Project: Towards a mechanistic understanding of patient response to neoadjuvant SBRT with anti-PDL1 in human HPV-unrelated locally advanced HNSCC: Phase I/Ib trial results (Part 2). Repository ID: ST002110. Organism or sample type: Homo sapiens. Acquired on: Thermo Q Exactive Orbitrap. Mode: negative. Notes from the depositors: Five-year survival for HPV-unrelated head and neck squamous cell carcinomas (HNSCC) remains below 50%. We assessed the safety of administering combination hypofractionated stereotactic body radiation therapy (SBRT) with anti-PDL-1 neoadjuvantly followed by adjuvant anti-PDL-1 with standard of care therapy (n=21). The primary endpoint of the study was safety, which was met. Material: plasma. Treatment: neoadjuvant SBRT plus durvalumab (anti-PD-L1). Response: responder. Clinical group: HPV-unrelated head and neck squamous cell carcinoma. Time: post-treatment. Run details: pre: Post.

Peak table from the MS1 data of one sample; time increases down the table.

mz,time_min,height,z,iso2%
348.966,0.73,1.5e5,-,-
538.975,0.73,1.3e5,-,-
334.950,0.73,1.3e5,-,-
306.981,0.73,1.2e5,-,-
403.000,0.73,1.1e5,-,-
836.998,0.73,1.1e5,-,-
524.959,0.73,1.1e5,-,-
173.103,0.73,9.4e4,-,-
822.982,0.73,9.1e4,-,-
213.085,0.73,8.9e4,-,-
634.993,0.73,8.3e4,-,-
442.956,0.73,8.1e4,-,-
131.081,0.73,7.8e4,-,-
512.972,0.73,7.6e4,-,-
498.957,0.73,7.4e4,-,-
510.943,0.73,7.3e4,-,-
688.966,0.73,7.1e4,-,-
375.015,0.73,6.8e4,-,-
320.935,0.73,6.4e4,-,-
808.967,0.73,6.2e4,-,-
170.117,0.73,6.2e4,-,-
402.938,0.73,5.7e4,-,-
548.980,0.73,5.1e4,-,-
662.963,0.73,5.1e4,-,-
674.950,0.73,5.0e4,-,-
350.963,0.73,4.7e4,-,-
770.968,0.73,4.6e4,-,-
566.944,0.73,4.4e4,-,-
784.985,0.73,4.4e4,-,-
649.009,0.73,4.3e4,-,-
648.947,0.73,4.1e4,-,-
933.015,0.73,3.8e4,-,-
630.983,0.73,3.8e4,-,-
676.978,0.73,3.5e4,-,-
514.969,0.73,3.2e4,-,-
282.976,0.73,3.2e4,-,-
744.966,0.73,3.1e4,-,-
432.966,0.73,3.1e4,-,-
211.008,0.73,3.1e4,-,-
364.961,0.73,2.6e4,-,-
238.994,0.73,2.5e4,-,-
377.091,0.73,2.4e4,-,-
95.005,0.73,2.4e4,-,-
322.932,0.73,2.1e4,-,-
85.039,0.74,5.8e4,-,-
904.985,0.74,4.8e4,-,-
307.958,0.74,3.7e4,-,-
254.944,0.74,3.0e4,-,-
109.985,0.74,2.8e4,-,-
248.935,0.74,2.5e4,-,-
281.992,0.74,2.4e4,-,-
418.951,0.74,2.4e4,-,-
620.917,0.74,1.8e4,-,-
156.990,0.74,1.9e5,-,-
142.974,0.74,1.1e5,-,-
124.000,0.74,4.9e4,-,-
730.950,0.74,2.1e4,-,-
141.062,0.74,2.1e4,-,-
562.957,0.75,1.9e5,1,-
644.960,0.75,1.7e5,-,-
630.945,0.75,1.1e5,-,-
726.964,0.75,1.0e5,1,-
548.942,0.75,9.2e4,-,-
360.953,0.75,9.0e4,-,-
292.966,0.75,8.0e4,-,-
712.948,0.75,6.6e4,-,-
592.947,0.75,6.4e4,-,-
495.973,0.75,5.9e4,-,-
428.940,0.75,5.2e4,-,-
794.951,0.75,4.8e4,-,-
756.952,0.75,4.0e4,-,-
278.996,0.75,3.9e4,-,-
660.934,0.75,3.4e4,-,-
634.931,0.75,3.4e4,-,-
534.964,0.75,3.3e4,-,-
578.931,0.75,3.1e4,-,-
742.937,0.75,2.9e4,-,-
698.932,0.75,2.8e4,-,-
434.981,0.75,2.1e4,-,-
419.003,0.75,2.0e4,-,-
616.929,0.76,4.7e4,-,-
299.006,0.76,3.8e4,-,-
496.928,0.76,3.4e4,-,-
366.993,0.76,2.9e4,-,-
552.928,0.76,2.5e4,-,-
780.934,0.76,1.9e4,-,-
269.013,0.76,1.6e4,-,-
470.925,0.76,2.9e4,-,-
381.009,0.76,2.0e4,-,-
184.976,0.76,1.8e4,-,-
316.948,0.77,2.0e5,-,-
398.951,0.77,1.8e5,-,-
345.015,0.77,1.2e5,-,-
466.976,0.77,9.0e4,-,-
466.938,0.77,8.2e4,-,-
480.992,0.77,8.1e4,-,-
546.962,0.77,6.1e4,-,-
478.975,0.77,6.1e4,-,-
288.988,0.77,5.8e4,-,-
614.950,0.77,5.5e4,-,-
238.931,0.77,4.7e4,-,-
284.990,0.77,4.4e4,-,-
427.019,0.77,3.9e4,-,-
628.965,0.77,3.7e4,-,-
495.006,0.77,3.5e4,-,-
764.940,0.77,3.4e4,-,-
696.953,0.77,3.3e4,-,-
710.968,0.77,3.1e4,-,-
346.937,0.77,3.0e4,-,-
534.926,0.77,2.9e4,-,-
736.910,0.77,2.9e4,-,-
278.950,0.77,2.7e4,-,-
388.922,0.77,2.6e4,-,-
452.923,0.77,2.4e4,-,-
750.925,0.77,2.4e4,-,-
352.978,0.77,2.3e4,-,-
642.981,0.77,2.3e4,-,-
778.956,0.77,2.2e4,-,-
199.069,0.77,2.2e4,-,-
602.914,0.77,2.1e4,-,-
722.893,0.77,2.0e4,-,-
283.029,0.77,2.0e4,-,-
189.007,0.77,1.3e4,-,-
331.000,0.78,2.1e5,-,-
384.973,0.78,1.4e5,-,-
248.997,0.78,1.4e5,-,-
398.989,0.78,1.4e5,-,-
382.956,0.78,1.0e5,-,-
263.012,0.78,1.0e5,-,-
413.003,0.78,9.7e4,-,-
464.959,0.78,7.3e4,-,-
452.961,0.78,7.0e4,-,-
532.946,0.78,6.7e4,-,-
396.972,0.78,6.7e4,-,-
348.977,0.78,6.1e4,-,-
518.931,0.78,5.9e4,-,-
384.935,0.78,5.6e4,-,-
600.934,0.78,5.1e4,-,-
560.978,0.78,4.1e4,-,-
668.921,0.78,4.0e4,-,-
682.937,0.78,3.7e4,-,-
410.987,0.78,3.7e4,-,-
586.918,0.78,3.7e4,-,-
170.943,0.78,3.2e4,-,-
173.081,0.78,3.1e4,-,-
306.919,0.78,3.1e4,-,-
654.906,0.78,2.7e4,-,-
400.946,0.78,2.0e4,-,-
255.107,0.78,1.9e4,-,-
374.944,0.78,1.7e4,-,-
336.930,0.78,1.5e4,-,-
414.961,0.78,1.5e4,-,-
370.957,0.78,1.5e5,-,-
339.067,0.78,9.2e4,-,-
450.943,0.78,8.0e4,-,-
127.039,0.78,6.4e4,-,-
367.098,0.78,5.1e4,-,-
438.945,0.78,4.9e4,-,-
128.958,0.78,4.2e4,-,-
520.949,0.78,2.9e4,-,-
332.959,0.78,2.2e4,-,-
506.932,0.78,2.0e4,-,-
146.905,0.78,1.3e4,-,-
145.049,0.79,1.2e5,-,-
353.083,0.79,7.1e4,-,-
436.928,0.79,6.8e4,-,-
504.915,0.79,5.8e4,-,-
81.033,0.79,5.1e4,-,-
356.940,0.79,5.0e4,-,-
490.900,0.79,3.4e4,-,-
544.908,0.79,3.0e4,-,-
328.984,0.79,2.8e4,-,-
558.924,0.79,2.8e4,-,-
185.081,0.79,2.5e4,-,-
360.928,0.79,2.5e4,-,-
386.931,0.79,1.8e4,-,-
113.021,0.80,2.2e5,-,-
87.044,0.80,1.7e5,-,-
220.965,0.80,1.6e5,-,-
288.953,0.80,1.6e5,-,-
354.925,0.80,1.5e5,-,-
368.940,0.80,1.5e5,-,-
314.969,0.80,1.1e5,-,-
246.981,0.80,1.1e5,-,-
225.074,0.80,7.8e4,-,-
115.919,0.80,7.8e4,-,-
394.917,0.80,7.6e4,-,-
408.934,0.80,7.2e4,-,-
235.020,0.80,6.2e4,-,-
229.019,0.80,6.2e4,-,-
276.908,0.80,6.1e4,-,-
293.062,0.80,5.9e4,-,-
462.905,0.80,5.8e4,-,-
476.921,0.80,5.7e4,-,-
422.912,0.80,5.4e4,-,-
142.995,0.80,4.7e4,-,-
354.961,0.80,4.6e4,-,-
361.049,0.80,4.2e4,-,-
460.889,0.80,4.1e4,-,-
344.896,0.80,4.1e4,-,-
